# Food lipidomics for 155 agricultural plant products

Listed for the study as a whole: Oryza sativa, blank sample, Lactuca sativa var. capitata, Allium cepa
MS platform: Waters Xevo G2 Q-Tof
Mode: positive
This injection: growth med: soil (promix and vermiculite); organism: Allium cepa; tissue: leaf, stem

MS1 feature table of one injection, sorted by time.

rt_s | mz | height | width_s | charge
587 | 907.526 | 3.4e2 | 4 | 1
587 | 171.148 | 2.7e2 | 2 | -
588 | 871.575 | 1.5e3 | 18 | -
588 | 893.548 | 6.8e2 | 2 | -
588 | 716.518 | 3.7e2 | 1 | -
588 | 338.333 | 3.4e2 | 2 | -
588 | 910.856 | 3.0e2 | 2 | -
588 | 149.021 | 8.0e2 | 2 | -
588 | 894.539 | 5.5e2 | 10 | -
588 | 847.799 | 1.2e3 | 4 | -
588 | 688.489 | 5.3e2 | 4 | -
588 | 640.689 | 4.2e2 | 2 | -
588 | 575.505 | 3.8e2 | 2 | -
588 | 621.656 | 9.9e2 | 5 | -
588 | 906.814 | 6.4e2 | 2 | -
589 | 621.667 | 6.6e2 | 3 | -
589 | 241.202 | 4.8e2 | 2 | -
589 | 129.098 | 4.1e2 | 3 | -
589 | 118.088 | 2.7e2 | 9 | -
589 | 171.151 | 4.4e2 | 3 | -
589 | 893.567 | 3.4e2 | 2 | -
589 | 971.878 | 2.8e2 | 1 | -
589 | 758.572 | 4.7e2 | 4 | -
589 | 793.813 | 4.0e2 | 4 | -
589 | 279.156 | 3.2e2 | 4 | -
589 | 1260.333 | 3.1e2 | 2 | -
589 | 639.682 | 1.3e3 | 6 | -
589 | 970.902 | 3.9e2 | 5 | -
589 | 895.542 | 3.0e2 | 3 | -
589 | 537.439 | 2.9e2 | 3 | -
590 | 111.087 | 4.7e2 | 2 | -
590 | 392.285 | 3.8e2 | 2 | -
590 | 934.875 | 3.3e2 | 4 | -
590 | 892.518 | 4.9e2 | 2 | -
590 | 783.565 | 3.1e2 | 2 | -
590 | 714.513 | 7.1e2 | 1 | -
590 | 367.340 | 3.4e2 | 2 | -
591 | 690.500 | 6.9e2 | 4 | -
591 | 872.561 | 5.3e2 | 3 | -
591 | 170.129 | 1.1e3 | 7 | -
591 | 933.878 | 1.1e3 | 5 | -
591 | 397.390 | 6.9e2 | 2 | -
591 | 129.102 | 5.4e2 | 1 | -
591 | 338.341 | 5.0e2 | 9 | -
591 | 908.523 | 4.3e2 | 3 | -
591 | 971.896 | 3.5e2 | 3 | -
591 | 149.024 | 1.3e3 | 3 | -
591 | 714.495 | 5.4e2 | 2 | -
591 | 973.864 | 4.0e2 | 2 | -
591 | 398.382 | 3.8e2 | 7 | -
591 | 911.863 | 3.0e2 | 4 | -
591 | 911.827 | 8.4e2 | 2 | -
591 | 190.955 | 7.3e2 | 3 | -
591 | 1021.895 | 2.9e2 | 3 | -
592 | 872.598 | 4.5e2 | 3 | -
592 | 989.689 | 3.4e2 | 1 | -
592 | 934.885 | 3.0e2 | 6 | -
592 | 392.297 | 2.8e2 | 2 | -
592 | 949.663 | 7.9e2 | 2 | -
592 | 758.559 | 6.6e2 | 2 | 1
592 | 782.574 | 5.7e2 | 6 | -
592 | 988.701 | 4.2e2 | 1 | -
592 | 719.463 | 3.8e2 | 1 | -
592 | 778.791 | 3.0e2 | 3 | -
592 | 939.855 | 9.6e2 | 6 | -
592 | 397.380 | 9.6e2 | 5 | -
592 | 688.500 | 4.2e2 | 4 | -
592 | 149.923 | 3.3e2 | 4 | -
593 | 241.201 | 3.4e2 | 4 | -
593 | 747.749 | 3.0e2 | 5 | -
593 | 940.877 | 1.1e3 | 4 | -
593 | 167.035 | 4.6e2 | 6 | -
593 | 987.725 | 3.7e2 | 5 | -
594 | 714.512 | 7.4e2 | 5 | -
594 | 111.095 | 3.0e2 | 4 | -
595 | 613.567 | 1.0e3 | 6 | 1
595 | 864.768 | 7.9e2 | 4 | -
595 | 863.756 | 7.9e2 | 5 | -
595 | 989.713 | 7.5e2 | 6 | -
595 | 894.546 | 5.5e2 | 4 | -
595 | 939.890 | 7.2e2 | 3 | -
595 | 188.959 | 6.7e2 | 12 | -
595 | 630.592 | 5.5e2 | 6 | -
595 | 975.917 | 4.8e2 | 4 | -
595 | 863.744 | 4.8e2 | 6 | -
595 | 279.160 | 4.0e2 | 4 | -
595 | 928.853 | 3.8e2 | 3 | -
595 | 887.816 | 3.0e2 | 6 | -
596 | 948.694 | 1.6e3 | 4 | -
596 | 630.613 | 3.6e2 | 5 | -
597 | 1177.031 | 1.2e3 | 5 | 1
597 | 1178.013 | 1.0e3 | 5 | 1
597 | 873.829 | 3.9e2 | 7 | -
597 | 130.053 | 2.8e2 | 3 | -
598 | 537.447 | 3.3e2 | 6 | -
599 | 551.551 | 1.2e3 | 5 | 1
599 | 887.667 | 4.8e2 | 4 | -
599 | 712.481 | 2.9e2 | 4 | -
599 | 872.828 | 2.8e2 | 2 | -
599 | 149.931 | 1.1e3 | 5 | -
